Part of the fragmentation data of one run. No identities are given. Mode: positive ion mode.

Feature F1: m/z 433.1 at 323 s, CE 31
287.8 (rel. 53)
321.2 (rel. 39)
372.9 (rel. 65)
386.0 (rel. 51)
388.8 (rel. 30)
400.1 (rel. 30)
401.0 (rel. 92)
406.1 (rel. 37)
413.3 (rel. 39)
415.5 (rel. 100)

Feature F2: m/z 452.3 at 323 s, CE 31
145.0 (rel. 9)
146.0 (rel. 4)
216.8 (rel. 5)
217.8 (rel. 5)
288.4 (rel. 3)
289.2 (rel. 14)
290.0 (rel. 15)
362.0 (rel. 5)
433.9 (rel. 100)
435.0 (rel. 5)

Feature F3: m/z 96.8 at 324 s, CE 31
54.8 (rel. 100)
55.5 (rel. 31)
68.3 (rel. 13)
69.0 (rel. 43)
79.1 (rel. 56)

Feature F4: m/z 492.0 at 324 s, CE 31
427.0 (rel. 66)
432.9 (rel. 22)
444.7 (rel. 33)
459.1 (rel. 100)
460.2 (rel. 24)
473.3 (rel. 68)
474.2 (rel. 35)
475.2 (rel. 26)
482.2 (rel. 23)
483.2 (rel. 27)

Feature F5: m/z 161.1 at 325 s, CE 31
114.1 (rel. 2)
115.1 (rel. 4)
117.0 (rel. 13)
118.2 (rel. 2)
128.0 (rel. 10)
129.0 (rel. 100)
133.0 (rel. 5)
142.0 (rel. 6)
143.1 (rel. 11)
144.1 (rel. 6)

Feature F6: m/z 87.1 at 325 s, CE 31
55.1 (rel. 100)
57.2 (rel. 10)
59.0 (rel. 1)
69.2 (rel. 49)
87.1 (rel. 2)

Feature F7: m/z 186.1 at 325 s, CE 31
110.1 (rel. 100)
123.2 (rel. 21)
139.2 (rel. 16)
140.2 (rel. 11)
151.0 (rel. 19)
153.1 (rel. 56)
154.1 (rel. 15)
167.1 (rel. 82)
168.2 (rel. 48)
169.1 (rel. 74)

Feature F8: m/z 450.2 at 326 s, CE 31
144.4 (rel. 4)
145.1 (rel. 16)
215.6 (rel. 1)
216.7 (rel. 14)
288.9 (rel. 39)
360.2 (rel. 1)
361.0 (rel. 9)
417.3 (rel. 1)
432.9 (rel. 100)

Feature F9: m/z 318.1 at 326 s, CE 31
259.1 (rel. 51)
261.1 (rel. 43)
269.2 (rel. 37)
271.1 (rel. 71)
285.1 (rel. 100)
286.4 (rel. 40)
287.2 (rel. 52)
288.8 (rel. 51)
299.3 (rel. 86)
301.2 (rel. 35)

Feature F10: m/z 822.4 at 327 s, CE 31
521.5 (rel. 2)
523.5 (rel. 62)
549.5 (rel. 100)
551.5 (rel. 22)
577.5 (rel. 48)
605.6 (rel. 2)
789.6 (rel. 1)
803.2 (rel. 2)
804.3 (rel. 2)
805.5 (rel. 11)

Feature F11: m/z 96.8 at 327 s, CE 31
55.1 (rel. 100)
69.2 (rel. 62)
79.2 (rel. 23)
97.2 (rel. 26)

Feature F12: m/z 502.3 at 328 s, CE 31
359.2 (rel. 4)
361.3 (rel. 6)
440.3 (rel. 3)
441.3 (rel. 2)
444.2 (rel. 1)
458.3 (rel. 3)
459.3 (rel. 2)
483.4 (rel. 2)
485.1 (rel. 100)

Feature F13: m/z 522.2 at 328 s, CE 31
216.3 (rel. 9)
217.1 (rel. 8)
288.4 (rel. 8)
289.0 (rel. 47)
360.0 (rel. 2)
360.9 (rel. 13)
432.4 (rel. 3)
433.1 (rel. 8)
504.3 (rel. 14)
505.0 (rel. 100)

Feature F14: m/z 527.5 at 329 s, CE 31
221.2 (rel. 22)
265.3 (rel. 27)
327.3 (rel. 28)
455.7 (rel. 78)
474.0 (rel. 24)
481.4 (rel. 54)
498.8 (rel. 27)
509.1 (rel. 93)
510.2 (rel. 36)
527.6 (rel. 100)

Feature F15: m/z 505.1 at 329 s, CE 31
221.0 (rel. 25)
325.9 (rel. 24)
358.6 (rel. 49)
388.3 (rel. 27)
468.1 (rel. 25)
472.5 (rel. 26)
473.2 (rel. 100)
475.5 (rel. 37)
477.6 (rel. 41)
487.3 (rel. 31)

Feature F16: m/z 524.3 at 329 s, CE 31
216.8 (rel. 9)
217.7 (rel. 5)
288.3 (rel. 4)
289.1 (rel. 20)
290.0 (rel. 24)
361.8 (rel. 8)
434.0 (rel. 8)
505.3 (rel. 16)
506.0 (rel. 100)
507.0 (rel. 5)

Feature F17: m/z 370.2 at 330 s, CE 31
135.2 (rel. 55)
161.1 (rel. 63)
203.2 (rel. 66)
215.2 (rel. 56)
217.2 (rel. 47)
243.4 (rel. 91)
259.3 (rel. 48)
287.4 (rel. 75)
311.1 (rel. 60)
353.3 (rel. 100)

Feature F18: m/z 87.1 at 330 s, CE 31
55.1 (rel. 100)
57.2 (rel. 10)
59.1 (rel. 3)
69.1 (rel. 61)
87.1 (rel. 2)

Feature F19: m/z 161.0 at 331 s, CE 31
114.3 (rel. 2)
115.0 (rel. 1)
117.2 (rel. 6)
118.1 (rel. 2)
128.2 (rel. 5)
129.0 (rel. 100)
133.1 (rel. 3)
142.1 (rel. 3)
143.1 (rel. 6)
144.1 (rel. 2)

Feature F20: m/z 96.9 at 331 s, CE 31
55.2 (rel. 71)
68.9 (rel. 100)
79.3 (rel. 25)

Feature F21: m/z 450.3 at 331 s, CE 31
145.1 (rel. 17)
216.8 (rel. 12)
288.8 (rel. 37)
349.1 (rel. 2)
361.0 (rel. 12)
417.2 (rel. 9)
418.3 (rel. 6)
419.4 (rel. 4)
431.2 (rel. 7)
432.9 (rel. 100)

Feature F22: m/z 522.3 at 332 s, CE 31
177.1 (rel. 4)
178.1 (rel. 3)
184.1 (rel. 31)
216.6 (rel. 13)
288.4 (rel. 6)
289.1 (rel. 39)
360.9 (rel. 10)
433.1 (rel. 8)
504.0 (rel. 9)
504.9 (rel. 100)

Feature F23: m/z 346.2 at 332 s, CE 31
285.0 (rel. 5)
311.2 (rel. 22)
313.0 (rel. 10)
314.2 (rel. 2)
315.1 (rel. 2)
327.2 (rel. 2)
329.1 (rel. 100)
330.6 (rel. 1)

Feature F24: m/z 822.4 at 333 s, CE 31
521.4 (rel. 3)
523.5 (rel. 69)
549.5 (rel. 100)
551.4 (rel. 21)
577.4 (rel. 44)
605.5 (rel. 1)
789.4 (rel. 1)
804.4 (rel. 2)
805.6 (rel. 9)

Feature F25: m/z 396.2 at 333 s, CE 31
153.1 (rel. 4)
189.2 (rel. 1)
203.3 (rel. 3)
264.6 (rel. 2)
269.2 (rel. 15)
287.3 (rel. 48)
361.2 (rel. 11)
363.2 (rel. 2)
377.3 (rel. 1)
379.2 (rel. 100)

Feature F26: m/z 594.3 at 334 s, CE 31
216.8 (rel. 14)
288.4 (rel. 12)
289.0 (rel. 66)
360.8 (rel. 26)
432.2 (rel. 6)
433.0 (rel. 21)
504.4 (rel. 3)
505.0 (rel. 14)
576.5 (rel. 18)
577.1 (rel. 100)

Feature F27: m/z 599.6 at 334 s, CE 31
292.0 (rel. 24)
364.4 (rel. 16)
455.0 (rel. 18)
527.5 (rel. 40)
566.4 (rel. 21)
573.8 (rel. 13)
580.5 (rel. 20)
581.2 (rel. 100)
582.4 (rel. 35)
599.7 (rel. 51)

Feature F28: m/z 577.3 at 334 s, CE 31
265.3 (rel. 60)
504.2 (rel. 38)
517.1 (rel. 34)
517.9 (rel. 30)
520.4 (rel. 39)
544.4 (rel. 100)
545.4 (rel. 38)
560.3 (rel. 31)
564.4 (rel. 36)
577.6 (rel. 86)

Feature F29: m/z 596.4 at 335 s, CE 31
216.4 (rel. 4)
289.0 (rel. 26)
290.0 (rel. 23)
360.8 (rel. 8)
361.9 (rel. 11)
433.0 (rel. 6)
433.9 (rel. 11)
505.5 (rel. 8)
506.2 (rel. 6)
578.0 (rel. 100)

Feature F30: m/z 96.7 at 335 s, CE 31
55.2 (rel. 100)
67.3 (rel. 42)
69.1 (rel. 78)
79.1 (rel. 24)

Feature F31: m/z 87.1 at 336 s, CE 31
55.1 (rel. 100)
57.2 (rel. 7)
69.1 (rel. 53)

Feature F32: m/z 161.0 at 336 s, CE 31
101.1 (rel. 3)
114.1 (rel. 4)
117.1 (rel. 12)
118.1 (rel. 3)
128.1 (rel. 10)
129.0 (rel. 100)
133.1 (rel. 3)
142.0 (rel. 6)
143.1 (rel. 15)
144.0 (rel. 4)

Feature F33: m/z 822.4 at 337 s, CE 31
521.6 (rel. 2)
523.6 (rel. 63)
549.5 (rel. 100)
551.5 (rel. 25)
577.5 (rel. 47)
605.5 (rel. 1)
789.6 (rel. 1)
803.2 (rel. 1)
805.6 (rel. 8)

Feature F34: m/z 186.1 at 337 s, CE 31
110.1 (rel. 100)
123.2 (rel. 23)
139.1 (rel. 18)
140.2 (rel. 13)
153.1 (rel. 51)
154.1 (rel. 23)
157.0 (rel. 15)
167.1 (rel. 93)
168.3 (rel. 48)
169.0 (rel. 92)

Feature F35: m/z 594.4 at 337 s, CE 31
216.7 (rel. 15)
288.2 (rel. 8)
288.9 (rel. 64)
360.9 (rel. 20)
432.9 (rel. 19)
505.0 (rel. 12)
561.4 (rel. 46)
562.4 (rel. 10)
576.5 (rel. 32)
577.1 (rel. 100)

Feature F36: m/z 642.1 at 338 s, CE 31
339.4 (rel. 32)
461.2 (rel. 80)
581.6 (rel. 30)
605.8 (rel. 40)
608.8 (rel. 52)
609.5 (rel. 70)
622.5 (rel. 54)
623.4 (rel. 100)
624.3 (rel. 30)
625.1 (rel. 50)

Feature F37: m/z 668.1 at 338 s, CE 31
288.9 (rel. 29)
290.0 (rel. 20)
360.6 (rel. 9)
431.2 (rel. 15)
432.5 (rel. 18)
433.9 (rel. 12)
505.0 (rel. 11)
635.4 (rel. 9)
649.0 (rel. 23)
650.0 (rel. 100)

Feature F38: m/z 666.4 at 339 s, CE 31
216.8 (rel. 11)
289.0 (rel. 80)
361.0 (rel. 32)
432.4 (rel. 16)
433.1 (rel. 25)
504.4 (rel. 14)
505.1 (rel. 18)
576.9 (rel. 17)
648.6 (rel. 23)
649.2 (rel. 100)

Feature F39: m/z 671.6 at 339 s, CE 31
303.3 (rel. 48)
367.2 (rel. 54)
369.6 (rel. 42)
370.6 (rel. 70)
547.8 (rel. 57)
593.6 (rel. 51)
599.8 (rel. 47)
638.8 (rel. 42)
639.6 (rel. 33)
652.9 (rel. 100)

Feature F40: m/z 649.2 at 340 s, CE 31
279.0 (rel. 7)
321.4 (rel. 8)
373.4 (rel. 6)
588.5 (rel. 6)
603.6 (rel. 7)
615.5 (rel. 11)
616.6 (rel. 8)
617.7 (rel. 8)
631.4 (rel. 6)
647.5 (rel. 100)

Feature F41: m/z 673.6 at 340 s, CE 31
304.0 (rel. 15)
305.3 (rel. 56)
339.4 (rel. 11)
343.2 (rel. 16)
492.4 (rel. 15)
601.4 (rel. 14)
612.3 (rel. 16)
641.2 (rel. 45)
654.4 (rel. 100)
655.5 (rel. 36)

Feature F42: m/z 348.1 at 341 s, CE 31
166.3 (rel. 35)
202.4 (rel. 34)
223.1 (rel. 36)
291.2 (rel. 48)
315.2 (rel. 79)
317.2 (rel. 34)
319.4 (rel. 45)
329.3 (rel. 100)
331.2 (rel. 51)
343.2 (rel. 52)

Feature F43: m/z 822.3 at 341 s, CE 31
521.5 (rel. 2)
523.5 (rel. 65)
549.4 (rel. 100)
551.5 (rel. 22)
577.5 (rel. 43)
605.5 (rel. 2)
804.6 (rel. 1)
805.5 (rel. 8)

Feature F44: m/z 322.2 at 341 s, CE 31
135.1 (rel. 4)
161.2 (rel. 3)
203.2 (rel. 3)
207.2 (rel. 6)
221.2 (rel. 10)
223.2 (rel. 4)
235.2 (rel. 4)
269.2 (rel. 10)
287.3 (rel. 17)
305.2 (rel. 100)

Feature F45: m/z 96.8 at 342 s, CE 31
55.3 (rel. 41)
69.1 (rel. 100)
79.0 (rel. 90)

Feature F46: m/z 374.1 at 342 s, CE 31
339.2 (rel. 28)
341.2 (rel. 2)
342.3 (rel. 1)
357.1 (rel. 100)

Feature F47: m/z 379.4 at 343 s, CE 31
144.6 (rel. 15)
216.5 (rel. 9)
289.0 (rel. 27)
289.7 (rel. 4)
346.4 (rel. 12)
347.3 (rel. 5)
360.3 (rel. 23)
361.0 (rel. 100)
361.9 (rel. 29)
372.8 (rel. 5)

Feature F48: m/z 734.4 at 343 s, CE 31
670.4 (rel. 82)
674.5 (rel. 36)
687.5 (rel. 70)
701.4 (rel. 88)
702.5 (rel. 92)
703.4 (rel. 53)
704.2 (rel. 36)
715.4 (rel. 100)
717.0 (rel. 53)
717.8 (rel. 44)

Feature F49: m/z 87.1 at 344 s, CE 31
55.1 (rel. 100)
57.1 (rel. 11)
59.2 (rel. 2)
69.1 (rel. 59)
87.2 (rel. 3)

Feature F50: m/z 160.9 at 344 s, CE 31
114.2 (rel. 2)
115.1 (rel. 2)
117.0 (rel. 9)
119.1 (rel. 3)
128.2 (rel. 13)
129.1 (rel. 100)
133.1 (rel. 4)
142.0 (rel. 4)
143.1 (rel. 14)
144.1 (rel. 2)

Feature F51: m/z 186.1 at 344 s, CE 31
110.0 (rel. 100)
123.1 (rel. 19)
126.1 (rel. 13)
139.1 (rel. 12)
153.0 (rel. 63)
154.1 (rel. 17)
157.2 (rel. 11)
167.1 (rel. 84)
168.2 (rel. 39)
169.1 (rel. 75)

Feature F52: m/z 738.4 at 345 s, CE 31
288.2 (rel. 7)
288.9 (rel. 100)
361.0 (rel. 37)
432.8 (rel. 46)
504.0 (rel. 6)
504.9 (rel. 38)
576.9 (rel. 26)
649.1 (rel. 14)
720.3 (rel. 12)
721.1 (rel. 91)

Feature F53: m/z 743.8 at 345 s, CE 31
322.5 (rel. 27)
435.1 (rel. 23)
671.8 (rel. 40)
711.0 (rel. 36)
712.1 (rel. 14)
712.8 (rel. 19)
725.3 (rel. 100)
729.2 (rel. 14)
743.4 (rel. 32)
744.0 (rel. 14)

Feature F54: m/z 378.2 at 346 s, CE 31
145.0 (rel. 21)
216.7 (rel. 24)
225.1 (rel. 17)
288.9 (rel. 24)
335.4 (rel. 14)
345.2 (rel. 15)
346.2 (rel. 21)
347.3 (rel. 32)
359.4 (rel. 13)
360.9 (rel. 100)

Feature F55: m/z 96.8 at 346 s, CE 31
55.2 (rel. 56)
67.2 (rel. 100)
69.1 (rel. 100)
79.1 (rel. 88)
80.1 (rel. 25)

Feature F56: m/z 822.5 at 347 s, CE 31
521.5 (rel. 2)
523.4 (rel. 67)
549.4 (rel. 100)
551.5 (rel. 24)
577.6 (rel. 45)
605.6 (rel. 1)
803.5 (rel. 1)
804.7 (rel. 1)
805.6 (rel. 9)

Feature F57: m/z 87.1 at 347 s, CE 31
55.1 (rel. 100)
57.1 (rel. 9)
69.1 (rel. 57)
87.2 (rel. 2)

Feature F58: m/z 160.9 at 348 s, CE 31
101.2 (rel. 1)
115.1 (rel. 2)
117.2 (rel. 6)
118.2 (rel. 1)
128.2 (rel. 8)
129.0 (rel. 100)
133.2 (rel. 2)
142.1 (rel. 3)
143.1 (rel. 7)
144.1 (rel. 2)

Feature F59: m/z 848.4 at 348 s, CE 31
313.3 (rel. 2)
549.5 (rel. 100)
551.4 (rel. 11)
575.5 (rel. 90)
577.5 (rel. 51)
603.5 (rel. 21)
813.5 (rel. 2)
815.5 (rel. 3)
829.6 (rel. 4)
831.4 (rel. 22)

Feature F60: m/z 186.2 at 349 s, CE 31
110.1 (rel. 90)
123.2 (rel. 25)
139.1 (rel. 15)
151.1 (rel. 14)
153.1 (rel. 46)
154.1 (rel. 21)
157.0 (rel. 12)
167.1 (rel. 68)
168.4 (rel. 86)
169.2 (rel. 100)

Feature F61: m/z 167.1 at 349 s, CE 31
120.1 (rel. 3)
121.2 (rel. 1)
134.9 (rel. 100)
149.1 (rel. 2)
152.8 (rel. 3)

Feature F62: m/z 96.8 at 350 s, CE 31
55.2 (rel. 81)
67.1 (rel. 39)
69.2 (rel. 100)
79.3 (rel. 48)

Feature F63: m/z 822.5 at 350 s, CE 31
521.5 (rel. 2)
523.5 (rel. 65)
549.5 (rel. 100)
551.4 (rel. 21)
577.4 (rel. 42)
605.4 (rel. 1)
804.9 (rel. 2)
805.6 (rel. 8)

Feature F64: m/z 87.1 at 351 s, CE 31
55.1 (rel. 100)
57.2 (rel. 8)
69.2 (rel. 50)
87.0 (rel. 3)

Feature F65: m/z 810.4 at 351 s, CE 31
289.1 (rel. 100)
360.8 (rel. 43)
432.9 (rel. 54)
504.5 (rel. 27)
505.2 (rel. 25)
551.4 (rel. 22)
552.3 (rel. 38)
577.0 (rel. 22)
649.1 (rel. 26)
793.0 (rel. 81)

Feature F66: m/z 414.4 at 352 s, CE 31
295.2 (rel. 19)
301.1 (rel. 100)
369.1 (rel. 32)
371.3 (rel. 30)
381.3 (rel. 30)
384.7 (rel. 17)
387.0 (rel. 13)
395.2 (rel. 17)
396.2 (rel. 17)
397.1 (rel. 17)

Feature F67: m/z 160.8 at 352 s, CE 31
101.2 (rel. 2)
114.1 (rel. 2)
117.0 (rel. 7)
128.2 (rel. 10)
129.1 (rel. 100)
132.1 (rel. 2)
133.0 (rel. 2)
142.0 (rel. 4)
143.0 (rel. 12)
144.1 (rel. 2)

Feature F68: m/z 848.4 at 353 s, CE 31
549.5 (rel. 100)
551.4 (rel. 14)
575.5 (rel. 87)
577.5 (rel. 48)
603.6 (rel. 17)
787.7 (rel. 4)
815.4 (rel. 6)
828.7 (rel. 5)
829.7 (rel. 12)
831.6 (rel. 15)

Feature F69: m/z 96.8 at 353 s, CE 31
55.1 (rel. 60)
67.3 (rel. 23)
68.2 (rel. 42)
69.2 (rel. 100)
96.9 (rel. 68)

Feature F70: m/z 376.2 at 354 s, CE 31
265.2 (rel. 2)
359.0 (rel. 100)

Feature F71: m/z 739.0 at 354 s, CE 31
289.0 (rel. 22)
505.0 (rel. 16)
597.7 (rel. 18)
674.5 (rel. 18)
695.4 (rel. 100)
696.5 (rel. 22)
705.6 (rel. 20)
707.4 (rel. 20)
720.5 (rel. 42)
721.3 (rel. 68)

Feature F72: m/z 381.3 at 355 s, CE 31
164.3 (rel. 58)
293.3 (rel. 37)
306.7 (rel. 28)
310.2 (rel. 37)
321.2 (rel. 78)
348.6 (rel. 64)
349.3 (rel. 100)
361.3 (rel. 50)
362.5 (rel. 69)
363.3 (rel. 87)

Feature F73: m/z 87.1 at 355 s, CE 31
55.2 (rel. 100)
57.2 (rel. 6)
59.1 (rel. 2)
69.1 (rel. 50)
87.2 (rel. 2)

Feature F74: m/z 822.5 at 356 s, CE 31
521.5 (rel. 2)
523.5 (rel. 73)
549.5 (rel. 100)
551.4 (rel. 25)
577.5 (rel. 48)
605.4 (rel. 2)
803.1 (rel. 1)
804.7 (rel. 2)
805.5 (rel. 9)

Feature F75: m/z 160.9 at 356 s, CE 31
101.2 (rel. 2)
115.1 (rel. 2)
117.1 (rel. 5)
128.3 (rel. 9)
129.0 (rel. 100)
132.1 (rel. 1)
133.1 (rel. 2)
142.1 (rel. 3)
143.1 (rel. 7)
144.1 (rel. 1)

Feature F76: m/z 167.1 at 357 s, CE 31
120.1 (rel. 2)
134.9 (rel. 100)
149.1 (rel. 1)
153.0 (rel. 3)

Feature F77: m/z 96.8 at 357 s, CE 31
55.1 (rel. 22)
69.2 (rel. 32)
79.0 (rel. 100)

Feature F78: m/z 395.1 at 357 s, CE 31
153.1 (rel. 100)
264.2 (rel. 5)
264.8 (rel. 26)

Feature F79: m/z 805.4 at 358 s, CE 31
577.7 (rel. 59)
743.9 (rel. 90)
745.0 (rel. 67)
747.4 (rel. 89)
759.6 (rel. 47)
771.6 (rel. 62)
772.9 (rel. 73)
774.6 (rel. 67)
785.8 (rel. 100)
805.8 (rel. 55)

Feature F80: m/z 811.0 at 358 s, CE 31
417.3 (rel. 100)

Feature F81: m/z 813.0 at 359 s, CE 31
417.3 (rel. 100)
418.3 (rel. 9)

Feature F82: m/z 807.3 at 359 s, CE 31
582.2 (rel. 48)
609.2 (rel. 100)
617.4 (rel. 58)
653.1 (rel. 73)
661.6 (rel. 74)
705.8 (rel. 43)
734.2 (rel. 56)
763.1 (rel. 87)
788.6 (rel. 42)
790.8 (rel. 47)

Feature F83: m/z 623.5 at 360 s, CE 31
314.0 (rel. 5)
314.7 (rel. 1)
369.8 (rel. 5)
370.5 (rel. 13)
424.3 (rel. 2)
426.3 (rel. 100)
453.0 (rel. 2)
475.2 (rel. 3)
515.0 (rel. 2)
587.2 (rel. 5)

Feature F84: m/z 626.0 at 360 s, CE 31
315.3 (rel. 4)
316.1 (rel. 2)
370.5 (rel. 3)
371.4 (rel. 16)
372.2 (rel. 6)
427.2 (rel. 100)
428.3 (rel. 53)
429.3 (rel. 4)
589.2 (rel. 2)
591.2 (rel. 2)

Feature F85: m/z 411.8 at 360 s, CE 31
350.8 (rel. 100)
351.9 (rel. 34)
352.9 (rel. 61)
366.1 (rel. 45)
367.1 (rel. 22)
369.2 (rel. 31)
379.0 (rel. 46)
380.4 (rel. 37)
393.2 (rel. 36)
395.5 (rel. 24)

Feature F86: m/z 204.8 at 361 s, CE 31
159.0 (rel. 6)
160.1 (rel. 10)
161.1 (rel. 100)
163.1 (rel. 5)
172.1 (rel. 3)
173.0 (rel. 6)
177.0 (rel. 4)
179.0 (rel. 17)
186.2 (rel. 5)
187.2 (rel. 9)

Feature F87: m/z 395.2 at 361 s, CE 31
153.1 (rel. 100)
264.2 (rel. 9)
264.9 (rel. 27)

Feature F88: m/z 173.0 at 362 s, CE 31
141.1 (rel. 100)
158.8 (rel. 1)

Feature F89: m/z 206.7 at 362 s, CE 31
161.0 (rel. 46)
162.0 (rel. 30)
163.0 (rel. 100)
173.9 (rel. 83)
175.0 (rel. 95)
176.9 (rel. 80)
179.1 (rel. 74)
188.3 (rel. 17)
189.1 (rel. 29)
195.0 (rel. 18)

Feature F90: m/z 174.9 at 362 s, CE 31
141.0 (rel. 1)
143.1 (rel. 100)

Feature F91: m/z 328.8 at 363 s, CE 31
294.9 (rel. 1)
296.7 (rel. 100)
313.8 (rel. 2)
314.6 (rel. 8)

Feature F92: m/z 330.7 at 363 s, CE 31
297.7 (rel. 32)
298.8 (rel. 100)
313.0 (rel. 1)
315.7 (rel. 4)
316.6 (rel. 9)

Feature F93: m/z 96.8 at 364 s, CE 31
55.2 (rel. 71)
69.2 (rel. 53)
79.4 (rel. 100)

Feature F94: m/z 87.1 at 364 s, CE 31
55.1 (rel. 100)
57.1 (rel. 11)
59.1 (rel. 1)
69.1 (rel. 50)

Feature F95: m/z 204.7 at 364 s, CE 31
158.1 (rel. 6)
159.0 (rel. 9)
160.2 (rel. 21)
161.0 (rel. 100)
170.1 (rel. 11)
172.0 (rel. 9)
173.0 (rel. 8)
179.0 (rel. 22)
186.2 (rel. 24)
187.1 (rel. 34)

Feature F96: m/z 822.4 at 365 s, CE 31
521.5 (rel. 3)
523.5 (rel. 62)
549.5 (rel. 100)
551.5 (rel. 21)
577.4 (rel. 44)
605.5 (rel. 2)
803.5 (rel. 1)
805.5 (rel. 9)

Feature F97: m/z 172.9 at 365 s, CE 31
141.0 (rel. 100)
158.9 (rel. 1)

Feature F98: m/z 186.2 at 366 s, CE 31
110.1 (rel. 32)
123.1 (rel. 17)
141.2 (rel. 7)
143.0 (rel. 6)
151.2 (rel. 8)
153.1 (rel. 10)
154.0 (rel. 13)
157.0 (rel. 7)
167.0 (rel. 29)
168.8 (rel. 100)

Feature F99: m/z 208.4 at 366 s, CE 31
139.2 (rel. 30)
163.1 (rel. 12)
164.2 (rel. 12)
167.0 (rel. 38)
176.0 (rel. 48)
177.0 (rel. 69)
179.0 (rel. 100)
190.2 (rel. 32)
191.1 (rel. 40)
195.0 (rel. 15)

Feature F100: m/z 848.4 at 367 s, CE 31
547.5 (rel. 1)
549.5 (rel. 100)
551.5 (rel. 13)
575.0 (rel. 5)
575.6 (rel. 77)
577.4 (rel. 46)
603.5 (rel. 21)
813.6 (rel. 2)
829.7 (rel. 2)
831.6 (rel. 18)

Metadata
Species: Rattus norvegicus
Mass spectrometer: Thermo Q Exactive Orbitrap
Material: brain tissue
Method: positive mode, reversed phase C18-PFP
Sample: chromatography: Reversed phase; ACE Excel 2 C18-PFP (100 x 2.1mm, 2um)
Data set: Cocaine administration and withdrawal
